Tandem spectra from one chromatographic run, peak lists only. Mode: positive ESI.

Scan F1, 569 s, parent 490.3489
# mz | INTENSITY
148.9996 | 12
155.0109 | 4
249.0701 | 27
305.1320 | 53
306.1287 | 5
361.1404 | 5
361.1945 | 100
362.2001 | 27
417.2657 | 24
418.2639 | 5

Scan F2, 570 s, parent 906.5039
# mz | INTENSITY
86.0933 | 5
104.1022 | 5
169.0277 | 6
184.0760 | 11
239.1443 | 5
266.9906 | 6
267.9973 | 12
281.9940 | 5
282.9524 | 7
283.0173 | 17
283.9993 | 32
305.9810 | 100
306.9843 | 15
307.9968 | 8
319.9701 | 5
522.2321 | 5
534.2654 | 6
548.2557 | 6
560.2124 | 6
562.2559 | 5
579.3306 | 6
590.2944 | 7
603.5560 | 7
604.5419 | 13
605.5363 | 5
627.5303 | 13
702.3152 | 6
788.5150 | 6
904.4642 | 10
906.4958 | 11

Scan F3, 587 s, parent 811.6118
# mz | INTENSITY
117.0920 | 6
175.1365 | 8
184.0340 | 6
184.0740 | 100
185.0753 | 11
186.0782 | 6
233.1734 | 12
291.2119 | 9
407.2830 | 6
447.2869 | 4
461.3481 | 4
627.5318 | 5
674.4996 | 4
808.5833 | 19
809.5822 | 6

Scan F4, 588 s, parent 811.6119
# mz | INTENSITY
117.0959 | 12
159.1377 | 8
175.1347 | 11
176.1364 | 8
184.0719 | 100
185.0779 | 14
186.0799 | 9
188.1152 | 5
273.2103 | 6
290.7245 | 6
291.2200 | 9
299.7390 | 5
339.2810 | 5
361.2801 | 7
367.2881 | 4
407.3091 | 4
480.2787 | 8
807.5677 | 5
808.5969 | 13
809.4656 | 4
809.6150 | 6

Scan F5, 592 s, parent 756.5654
# mz | INTENSITY
184.0742 | 100
756.5644 | 36

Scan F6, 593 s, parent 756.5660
# mz | INTENSITY
184.0742 | 100
756.5707 | 25

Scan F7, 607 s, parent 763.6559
# mz | INTENSITY
110.1013 | 5
113.0990 | 6
123.0793 | 5
164.0086 | 8
165.1191 | 5
184.0738 | 100
185.0533 | 9
185.0786 | 19
186.0917 | 7
189.1748 | 6
203.1815 | 5
282.2816 | 6
316.9164 | 5
337.2737 | 11
462.2651 | 5
538.5060 | 9
539.5291 | 6
552.9836 | 5
556.5377 | 9
557.5369 | 5
623.5094 | 7

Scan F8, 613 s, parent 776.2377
# mz | INTENSITY
126.0205 | 5
149.0451 | 5
167.0565 | 16
223.0634 | 33
224.0639 | 9
225.0426 | 11
239.0964 | 5
281.0514 | 13
285.0109 | 23
286.0083 | 8
297.0868 | 10
298.0879 | 5
299.0637 | 42
300.0658 | 12
301.0578 | 8
303.0244 | 7
341.0205 | 10
343.0158 | 6
355.0717 | 100
355.2712 | 4
356.0724 | 30
357.0695 | 19
359.0290 | 42
360.0327 | 9
361.0298 | 7
371.1009 | 36
372.0996 | 12
373.0904 | 10
415.0495 | 5
429.0861 | 17
430.0916 | 12
431.0880 | 6
445.1151 | 8
462.2648 | 4

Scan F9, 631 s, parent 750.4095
# mz | INTENSITY
119.0840 | 6
142.9464 | 10
345.3231 | 5
582.4869 | 9
709.3862 | 100
710.3847 | 46
711.2168 | 6
711.3830 | 51
712.4066 | 8
713.3828 | 7

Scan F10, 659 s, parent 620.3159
# mz | INTENSITY
80.9462 | 8
127.0750 | 8
164.9199 | 8
273.0750 | 7
309.1097 | 7
315.0615 | 28
316.0674 | 9
317.0583 | 10
328.7177 | 9
333.0146 | 8
333.0696 | 100
334.0758 | 17
335.0701 | 46
336.0513 | 8
358.0894 | 10
472.2698 | 9
477.9929 | 8
521.2231 | 58
522.2271 | 10
523.2283 | 27
524.2491 | 8
539.9957 | 15
540.0264 | 14
558.4948 | 19
559.5018 | 11
578.2172 | 8

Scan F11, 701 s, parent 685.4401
# mz | INTENSITY
121.0659 | 2
314.8590 | 2
341.0266 | 2
552.3401 | 3
553.3276 | 3
609.3929 | 2
685.4451 | 100

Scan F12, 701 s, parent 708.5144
# mz | INTENSITY
90.9732 | 7
164.0069 | 5
164.9269 | 9
176.0528 | 8
216.9280 | 9
361.0254 | 8
400.9987 | 5
420.9388 | 6
439.2140 | 14
440.1698 | 7
440.2043 | 6
495.2722 | 70
496.2685 | 36
497.2806 | 10
551.3321 | 100
552.3322 | 19
553.3456 | 12
607.3061 | 7
607.3923 | 100
608.3981 | 41
609.4111 | 6
639.4436 | 8
663.4594 | 69
664.4581 | 40
665.4253 | 9
665.4643 | 9

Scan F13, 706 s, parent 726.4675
# mz | INTENSITY
685.4396 | 100
686.4441 | 47
687.4487 | 11

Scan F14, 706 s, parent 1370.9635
# mz | INTENSITY
663.4631 | 21
664.4545 | 14
708.5166 | 100
709.5171 | 43
710.3266 | 5
710.5225 | 12
856.6774 | 5

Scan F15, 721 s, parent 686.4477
# mz | INTENSITY
196.0244 | 5
281.0424 | 6
560.4240 | 6
560.5058 | 100
561.5038 | 49
686.4548 | 11

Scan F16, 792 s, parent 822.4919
# mz | INTENSITY
148.0053 | 10
184.0768 | 8
311.2419 | 6
386.2704 | 6
415.9550 | 5
462.2668 | 9
498.2957 | 5
520.2718 | 6
542.2506 | 35
543.2493 | 6
678.5591 | 5
820.4692 | 6
820.5182 | 11
822.4897 | 100

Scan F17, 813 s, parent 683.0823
# mz | INTENSITY
86.0968 | 11
157.1320 | 7
200.1432 | 5
212.1012 | 7
213.1605 | 6
227.1706 | 5
237.1565 | 7
387.2542 | 5
509.4311 | 6
579.7090 | 5
622.0277 | 100
623.0378 | 12
680.3450 | 5

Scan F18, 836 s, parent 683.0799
# mz | INTENSITY
267.1611 | 5
311.9525 | 5
314.8994 | 7
417.7799 | 6
443.9601 | 4
540.0101 | 8
555.7408 | 4
621.9443 | 11
622.0327 | 100
623.0538 | 14

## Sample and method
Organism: Mus musculus
MS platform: maXis
Preparation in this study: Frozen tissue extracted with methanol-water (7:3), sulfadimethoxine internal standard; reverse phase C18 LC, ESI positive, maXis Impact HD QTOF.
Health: healthy
Treatment: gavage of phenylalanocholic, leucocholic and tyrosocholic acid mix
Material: duodenum
Background: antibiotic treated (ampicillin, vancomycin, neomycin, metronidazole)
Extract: methanol-water (7:3)
Method: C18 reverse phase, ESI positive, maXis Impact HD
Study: Antibiotic Mice All Tissue
Tags: Antibiotics, Bile Acids, Mice tissue
